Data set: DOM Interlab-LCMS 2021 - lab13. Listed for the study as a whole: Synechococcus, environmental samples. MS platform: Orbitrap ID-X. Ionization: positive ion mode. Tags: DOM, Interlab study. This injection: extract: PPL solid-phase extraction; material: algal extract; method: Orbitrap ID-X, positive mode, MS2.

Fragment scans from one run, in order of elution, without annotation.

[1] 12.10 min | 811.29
95.18 17
146.85 10
215.34 60
311.57 100
312.57 35
313.58 18
451.79 100
452.79 52
585.05 22
614.02 10
670.09 11
706.55 12
811.30 17
811.38 24

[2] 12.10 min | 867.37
133.23 20
151.26 24
173.54 57
253.39 59
254.40 11
271.42 56
272.43 19
311.57 61
312.57 13
327.58 15
507.87 100
508.88 76
627.97 11
867.49 15

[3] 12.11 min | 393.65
65.89 10
71.16 10
89.15 56
95.18 13
107.18 10
121.29 10
133.22 22
138.42 9
151.25 10
173.54 14
173.55 35
195.32 100
317.69 9
349.58 11

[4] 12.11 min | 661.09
107.19 6
125.22 7
135.21 5
142.26 5
152.26 4
153.24 6
170.29 67
171.29 5
189.30 4
244.40 20
311.57 49
312.57 11
480.84 100
481.85 37

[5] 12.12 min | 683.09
210.32 7
428.61 5
495.78 16
496.79 5
520.88 1
683.09 100
683.23 1

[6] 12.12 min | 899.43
163.27 18
173.54 13
191.30 12
265.41 39
283.43 64
284.44 22
301.46 42
302.47 15
313.58 86
314.59 41
521.90 57
522.91 63
539.93 90
540.93 100

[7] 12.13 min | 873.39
109.21 12
155.26 11
173.29 21
173.54 7
229.37 12
257.39 8
275.42 71
276.43 18
313.58 100
314.59 41
495.86 7
496.86 7
513.89 66
514.89 57

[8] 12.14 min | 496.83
86.18 9
89.15 13
95.18 4
104.21 64
105.21 5
109.21 4
125.12 4
133.22 8
184.26 100
185.26 5
283.46 19
478.80 10
496.83 62
496.91 4

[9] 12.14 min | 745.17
125.22 19
173.54 41
189.30 17
203.33 24
227.35 21
235.44 12
245.38 15
259.41 95
313.59 12
363.59 100
364.60 23
483.85 12
547.89 85
548.89 29

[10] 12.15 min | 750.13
173.54 20
173.55 5
183.28 5
311.57 7
443.63 14
511.80 23
512.80 9
553.92 8
712.10 5
713.10 5
714.12 76
715.12 40
750.13 100
750.26 4

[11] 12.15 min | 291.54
57.13 42
71.16 38
85.19 28
89.15 100
95.18 5
107.18 6
121.22 4
133.22 22
146.85 5
151.25 37
173.54 7
232.31 4
251.30 10
291.52 6

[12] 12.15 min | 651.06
95.18 4
125.18 5
143.21 23
161.24 5
173.54 11
173.55 5
184.26 3
199.29 22
217.32 56
218.33 4
311.57 100
312.57 17
453.77 73
454.78 23

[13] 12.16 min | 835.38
173.54 86
273.46 17
311.57 100
312.57 32
313.58 39
505.89 32
506.89 28
602.04 27
603.05 30
610.09 20
620.07 37
621.08 58
783.29 19
835.30 17

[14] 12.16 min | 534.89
81.15 19
95.18 22
109.21 16
121.22 12
123.24 12
133.23 10
173.54 17
245.47 63
246.47 19
263.50 100
264.50 30
337.61 49
338.61 14
355.64 13

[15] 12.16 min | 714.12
97.12 2
137.18 3
173.54 18
205.27 2
313.58 3
331.61 3
443.63 10
489.92 2
511.80 15
512.80 6
517.50 2
542.96 2
714.12 100
714.26 5

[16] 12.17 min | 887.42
133.23 15
151.26 12
179.28 10
215.34 15
253.39 22
271.42 44
272.43 11
289.45 44
290.45 10
313.58 97
314.59 41
510.89 12
527.92 97
528.92 100

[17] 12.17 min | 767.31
85.26 2
173.54 10
274.49 17
275.49 2
292.52 4
313.58 19
314.59 3
348.60 4
366.63 7
367.63 3
605.09 83
606.10 46
606.15 2
767.31 100

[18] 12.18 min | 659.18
89.15 21
133.22 18
155.26 6
160.29 12
173.29 7
173.54 38
173.55 8
229.37 23
313.58 37
314.59 12
459.74 14
467.84 19
468.84 6
659.18 100

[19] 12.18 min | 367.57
69.14 27
81.15 34
83.17 27
89.12 100
95.18 39
109.21 21
121.22 22
133.23 20
217.41 42
235.44 36
327.40 39
335.51 25
367.57 34
367.66 99

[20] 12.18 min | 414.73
95.18 2
136.20 66
137.20 2
173.54 6
173.55 2
414.73 100
414.78 1

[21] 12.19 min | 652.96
81.15 11
95.18 14
109.21 11
173.54 22
245.47 48
263.50 65
337.61 19
355.64 34
373.62 30
391.65 100
392.65 24
617.89 40
618.89 11
653.02 12

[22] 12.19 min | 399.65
83.17 13
99.08 8
101.20 12
142.26 4
143.15 14
173.54 15
199.27 100
296.59 4
299.46 75
300.46 8
359.55 7
399.65 22
399.71 23
399.78 19

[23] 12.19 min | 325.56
71.16 13
95.18 41
109.21 20
119.20 14
133.23 14
137.23 33
151.26 28
155.26 51
177.30 15
275.47 40
284.58 15
293.50 100
294.51 15
307.53 17

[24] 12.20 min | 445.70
95.18 3
173.54 3
185.30 6
189.20 3
277.49 3
301.44 4
312.61 4
333.46 9
445.64 5
445.70 100
445.73 3
445.75 10
445.79 5
445.86 17

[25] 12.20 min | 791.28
173.54 33
227.35 8
311.57 100
312.57 13
313.58 11
321.49 10
339.52 15
505.89 12
506.89 10
557.94 16
575.97 26
576.97 27
595.00 8
791.37 28

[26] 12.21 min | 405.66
71.16 13
109.21 25
127.24 32
149.17 100
167.20 17
173.54 27
173.55 11
344.38 6
388.76 7
397.99 6
405.63 14
405.66 23
405.76 9
405.79 34

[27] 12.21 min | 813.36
173.54 12
288.48 18
289.49 5
306.51 12
313.58 22
314.59 6
362.59 5
380.62 14
381.62 4
619.09 100
620.09 82
781.30 46
782.31 51
813.36 37

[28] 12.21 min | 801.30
111.19 4
123.24 3
129.22 11
173.54 26
203.33 32
204.33 3
239.47 6
313.56 4
313.58 100
314.59 35
441.80 80
441.83 3
442.80 41
459.82 3

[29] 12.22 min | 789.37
140.25 28
173.54 16
214.36 16
232.38 35
313.58 49
314.59 11
470.85 100
471.85 47
564.00 18
627.16 14
628.16 9
633.06 20
634.07 16
789.37 97

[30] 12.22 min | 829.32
95.18 2
111.19 5
157.24 8
173.55 3
175.27 18
213.32 53
214.33 9
231.35 67
232.36 12
239.47 2
313.58 100
314.59 36
469.82 95
470.82 64

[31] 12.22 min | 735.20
135.25 15
163.27 16
173.55 23
181.30 21
191.30 17
265.41 38
283.44 88
301.47 48
311.57 96
312.57 29
519.89 66
520.89 39
537.92 100
538.92 44

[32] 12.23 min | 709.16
109.21 16
155.26 10
173.29 27
173.54 24
203.33 9
227.35 13
259.41 40
275.42 65
311.57 84
312.57 18
327.58 46
328.58 12
511.87 100
512.87 41

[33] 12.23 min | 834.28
173.55 9
267.42 5
311.57 25
465.82 7
497.80 6
503.87 7
505.89 7
577.78 7
602.04 11
620.07 12
660.02 18
661.02 14
672.06 7
834.28 100

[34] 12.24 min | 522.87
86.18 9
104.21 63
105.21 4
173.54 7
184.26 100
185.26 6
258.37 2
504.85 10
505.85 3
522.87 61

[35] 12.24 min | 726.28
137.18 95
173.53 4
173.54 13
279.51 3
313.58 17
415.68 5
415.72 26
416.72 6
447.74 7
511.87 7
686.12 4
726.13 10
726.20 4
726.28 100

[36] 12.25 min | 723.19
133.23 18
151.26 13
173.54 13
173.55 30
179.28 9
215.34 11
253.39 14
271.42 35
289.45 39
311.57 69
312.57 17
525.90 100
526.90 37
562.01 9

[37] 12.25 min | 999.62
146.84 13
146.85 14
173.54 20
267.42 17
269.44 15
313.58 100
314.59 41
506.90 21
507.91 14
508.91 16
604.06 19
605.07 39
622.09 19
623.09 34

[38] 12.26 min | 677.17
173.54 13
189.30 7
216.41 8
227.35 17
245.38 26
266.55 15
284.58 23
309.55 21
479.81 18
480.82 9
482.94 100
483.94 37
500.96 58
501.97 24

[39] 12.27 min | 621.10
95.18 2
173.55 3
273.30 18
290.50 16
291.50 2
308.53 10
309.53 2
313.58 11
314.37 6
314.59 2
364.61 4
371.47 29
382.64 9
621.10 100

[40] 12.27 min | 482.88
71.16 9
81.15 8
89.15 82
95.18 9
109.21 9
125.22 17
133.22 40
173.54 8
177.29 18
189.30 8
283.46 100
284.46 18
482.80 11
482.88 10

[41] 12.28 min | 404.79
71.16 1
81.15 2
122.22 15
147.26 2
149.17 3
173.54 4
173.55 8
367.59 2
386.69 1
404.68 2
404.72 2
404.76 4
404.79 100
404.83 2

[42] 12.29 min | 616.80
99.18 2
173.54 3
175.19 2
251.30 50
252.30 6
263.31 9
291.37 100
292.37 15
332.43 2
349.47 22
350.47 5
599.75 9
600.76 4

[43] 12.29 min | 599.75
89.15 9
133.22 10
173.54 7
251.30 87
252.30 63
253.30 7
263.31 12
264.31 9
291.37 94
292.37 100
293.37 12
349.47 11
350.47 18
415.67 9

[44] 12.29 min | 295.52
67.12 26
69.14 26
71.16 18
81.11 21
81.15 35
93.16 23
95.14 20
95.18 25
107.19 20
109.21 21
133.23 24
151.26 42
161.29 17
277.49 100

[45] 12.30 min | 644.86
89.15 30
133.22 23
173.54 12
173.55 10
177.29 11
251.30 76
252.30 10
291.37 100
292.37 16
349.47 29
459.74 31
599.75 20
645.03 11
645.13 20

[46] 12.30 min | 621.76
173.54 3
273.30 12
290.50 6
291.50 5
313.58 3
314.37 4
314.59 2
371.47 19
372.47 4
382.64 2
383.64 4
621.76 37
621.97 7
622.11 100

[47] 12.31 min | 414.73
69.14 2
81.15 2
95.18 2
109.21 2
121.22 2
136.20 62
137.18 10
137.20 2
173.54 10
173.55 3
251.45 2
414.64 2
414.73 100
414.82 4

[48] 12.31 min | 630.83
89.15 31
95.18 8
133.22 30
146.87 8
173.54 11
177.29 8
251.30 85
291.37 100
292.37 18
349.47 24
350.47 8
459.73 15
599.75 15
631.10 19

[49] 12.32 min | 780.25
173.54 18
173.55 8
223.40 7
241.43 11
259.41 9
311.57 6
313.58 14
315.54 9
399.58 8
523.75 3
554.01 100
555.01 50
583.88 11
780.25 30

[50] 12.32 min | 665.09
157.24 21
173.54 47
213.32 44
214.33 35
231.35 57
232.36 35
311.57 64
312.57 82
313.58 41
467.80 20
468.80 45
469.81 100
470.81 18
495.78 27

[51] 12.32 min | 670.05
85.11 1
173.55 5
297.05 1
311.57 1
313.58 2
415.57 5
495.78 14
496.79 4
497.88 1
507.83 1
570.55 1
670.05 100

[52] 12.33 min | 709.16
81.15 8
125.22 8
173.54 10
173.55 22
203.33 11
227.35 29
259.41 52
285.53 25
301.46 12
311.57 9
327.58 59
328.58 15
511.87 100
512.87 45

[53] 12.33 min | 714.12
124.81 1
146.85 2
154.82 1
173.54 2
243.33 2
293.50 1
313.59 2
314.59 1
443.63 9
444.63 3
469.74 2
511.80 18
512.80 5
714.12 100

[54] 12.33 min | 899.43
121.22 5
139.25 4
163.27 6
173.54 6
227.35 7
245.38 32
246.39 8
301.46 52
302.47 17
313.58 100
314.59 43
539.93 72
540.93 71
558.96 3

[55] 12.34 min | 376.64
83.17 7
97.20 26
107.19 10
125.22 47
135.21 10
153.24 12
157.28 9
171.27 4
185.30 21
189.30 9
203.33 100
204.33 9
345.57 19
359.60 4

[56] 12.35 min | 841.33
123.20 15
141.23 6
151.23 6
173.54 7
187.28 9
243.36 35
244.37 9
245.38 15
311.57 33
312.57 12
313.58 38
314.59 13
481.83 100
482.83 68

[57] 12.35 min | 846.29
173.53 19
173.54 100
173.55 18
311.57 20
313.58 22
498.80 15
592.82 16
621.10 13
660.01 38
661.02 47
662.02 29
685.08 25
686.09 17
812.36 22

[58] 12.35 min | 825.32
109.21 16
155.26 7
173.29 10
173.54 21
173.55 17
229.37 69
230.37 10
311.57 68
312.57 20
313.58 8
465.82 100
466.82 52
663.12 7
825.34 21

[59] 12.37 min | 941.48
136.25 25
146.84 21
173.54 35
183.25 21
279.37 100
281.41 20
313.58 60
314.59 21
380.94 22
406.52 20
444.97 22
581.98 57
582.98 53
624.01 23

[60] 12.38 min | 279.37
57.13 7
67.12 1
81.15 2
95.18 2
109.21 2
121.22 1
149.17 39
173.54 3
173.55 3
190.24 1
201.25 1
219.27 32
279.37 100
279.51 1

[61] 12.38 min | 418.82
111.15 3
129.18 3
136.25 13
147.21 2
149.17 2
173.54 1
173.55 5
183.28 1
201.31 6
401.61 4
402.62 1
418.71 1
418.75 1
418.82 100

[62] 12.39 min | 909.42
173.54 66
225.34 23
281.42 38
311.57 100
312.57 34
313.58 36
517.87 39
518.87 49
535.89 24
536.90 19
549.92 26
550.03 22
550.93 37
909.57 29

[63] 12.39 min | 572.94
89.15 5
133.22 4
176.26 4
202.26 4
217.31 5
218.35 7
220.29 13
234.36 5
262.38 100
263.38 16
276.41 5
279.51 3
572.94 80
573.07 5

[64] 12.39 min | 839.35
173.54 43
173.55 19
187.32 16
243.40 59
311.57 100
312.57 42
313.58 32
367.57 14
479.85 50
480.85 44
495.79 18
511.80 17
585.87 26
839.34 39

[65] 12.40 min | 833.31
101.16 19
276.47 33
311.57 35
312.57 12
313.58 44
323.43 29
324.44 12
331.61 16
368.61 19
607.07 91
608.08 100
618.05 20
636.08 20
833.30 21

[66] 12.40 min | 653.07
97.20 9
125.22 17
171.27 7
173.55 10
189.30 22
227.35 64
228.36 8
245.38 74
246.39 9
285.52 100
286.53 17
391.65 7
455.79 87
456.79 29

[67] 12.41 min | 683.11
81.15 6
137.20 13
155.22 6
173.54 14
173.55 16
229.33 6
235.34 6
247.36 9
313.58 100
314.59 26
485.78 14
485.83 12
496.79 8
683.06 72

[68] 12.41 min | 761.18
204.34 44
205.34 4
222.37 6
245.38 7
278.45 4
296.48 20
297.48 4
311.57 4
313.58 28
314.59 5
504.69 6
534.95 100
535.95 52
761.18 18

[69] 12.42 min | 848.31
94.37 12
94.48 10
173.54 31
405.54 12
497.80 11
498.81 20
591.81 18
592.82 29
593.82 15
660.02 30
661.02 100
662.02 46
687.10 30
688.10 14

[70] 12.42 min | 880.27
173.54 93
173.55 25
261.30 57
299.35 24
311.57 35
313.58 100
461.57 29
520.88 38
555.85 24
556.85 28
718.06 51
719.07 82
880.28 25
880.37 45

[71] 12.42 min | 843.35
97.20 6
125.22 11
171.27 5
189.30 23
190.30 3
227.35 68
228.36 14
239.47 3
245.38 85
246.39 19
313.58 98
314.59 37
483.85 100
484.85 75

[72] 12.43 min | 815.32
95.18 3
97.20 4
125.22 8
173.55 6
217.36 48
218.36 8
239.47 10
240.48 2
313.58 76
314.59 27
455.82 100
456.83 59
473.85 5
474.86 3

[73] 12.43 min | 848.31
94.37 2
94.37 3
347.44 3
405.54 2
429.60 3
497.80 5
498.81 2
591.81 8
592.82 5
660.02 18
661.02 15
686.09 7
687.10 6
848.31 100

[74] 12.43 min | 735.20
121.22 9
135.25 4
139.25 4
163.27 5
181.30 3
227.35 7
245.38 28
246.39 3
301.46 47
302.47 9
311.57 100
312.57 23
537.91 68
538.92 34

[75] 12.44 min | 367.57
69.14 50
81.15 60
83.17 46
95.18 64
97.20 40
109.21 41
133.23 33
147.26 31
161.29 30
217.41 100
235.44 70
299.50 37
335.51 45
367.57 80

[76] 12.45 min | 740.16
95.18 8
153.32 7
173.54 68
267.39 28
268.39 17
313.58 9
485.68 23
486.68 33
495.78 51
496.79 100
497.79 26
641.43 7
688.05 7
720.65 7

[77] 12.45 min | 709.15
95.18 16
125.22 15
151.23 23
227.35 21
245.38 32
259.41 54
309.55 46
310.56 14
311.57 41
327.58 44
479.82 25
511.87 100
512.88 51
709.14 15

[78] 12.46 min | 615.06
87.13 4
89.15 36
125.22 3
133.22 36
173.54 15
177.29 9
227.43 100
228.43 13
415.67 27
416.67 6
569.80 8
598.02 8
615.05 6
615.09 10

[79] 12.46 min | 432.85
109.21 1
150.28 9
153.19 2
173.54 2
351.51 1
369.54 1
414.75 8
415.69 1
415.75 2
432.70 2
432.74 1
432.78 6
432.81 10
432.85 100

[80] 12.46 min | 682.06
173.55 2
184.26 1
209.29 5
313.58 1
427.58 4
495.78 18
496.79 6
519.84 1
681.92 1
682.06 100

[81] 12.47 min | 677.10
81.15 9
123.20 25
151.23 8
173.54 8
187.28 14
243.36 48
311.57 47
312.57 10
479.81 100
480.82 39
482.94 34
483.94 14
500.96 18
501.97 8

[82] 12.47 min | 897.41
133.23 8
161.26 9
173.54 4
179.28 5
189.28 4
225.33 6
243.36 4
281.42 6
299.45 77
300.45 24
313.58 100
314.59 31
537.91 72
538.92 77

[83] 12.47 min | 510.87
71.16 6
81.15 5
83.17 5
85.19 5
95.18 10
97.20 4
109.21 7
123.24 4
239.47 22
240.48 5
313.58 100
314.59 28
331.61 28
332.62 9

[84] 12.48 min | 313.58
67.12 6
69.14 7
71.16 24
81.15 11
83.17 7
85.19 14
95.18 15
97.20 4
109.21 7
123.24 3
257.50 6
313.49 4
313.58 100
313.68 4

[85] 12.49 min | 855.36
109.21 7
137.23 20
173.55 21
239.36 54
240.37 11
257.39 44
258.40 9
313.58 34
314.59 11
495.86 100
496.86 74
511.80 7
820.30 9
855.36 10

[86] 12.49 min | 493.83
71.16 11
81.15 8
83.17 10
85.19 8
95.18 14
97.20 6
109.21 9
123.24 7
191.30 6
239.47 21
313.58 100
314.59 27
331.61 11
493.80 31

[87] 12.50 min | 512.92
89.15 73
130.22 10
133.22 68
173.54 14
173.55 19
177.29 22
283.46 12
313.58 20
314.59 20
315.59 30
327.53 100
328.53 19
495.88 8
512.92 12

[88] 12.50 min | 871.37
167.24 19
173.54 33
173.55 27
239.47 8
273.40 18
312.57 7
313.58 100
314.59 38
511.87 33
512.87 31
692.53 7
836.31 15
843.94 7
871.38 15

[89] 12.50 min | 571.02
87.13 6
89.15 68
95.18 5
125.22 5
133.22 63
134.22 6
177.29 23
227.43 100
228.43 13
371.60 67
372.60 16
553.94 11
570.94 7
571.02 25

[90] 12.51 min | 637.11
81.15 5
95.18 4
109.21 5
125.22 5
173.54 5
187.32 5
288.48 9
313.58 5
341.54 100
380.62 4
619.09 63
620.09 31
637.12 20
637.28 4

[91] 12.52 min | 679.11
97.20 9
125.22 15
189.30 27
190.30 11
227.35 57
228.36 32
245.38 65
246.39 39
311.57 58
312.57 71
313.58 38
481.83 28
482.83 100
483.84 20
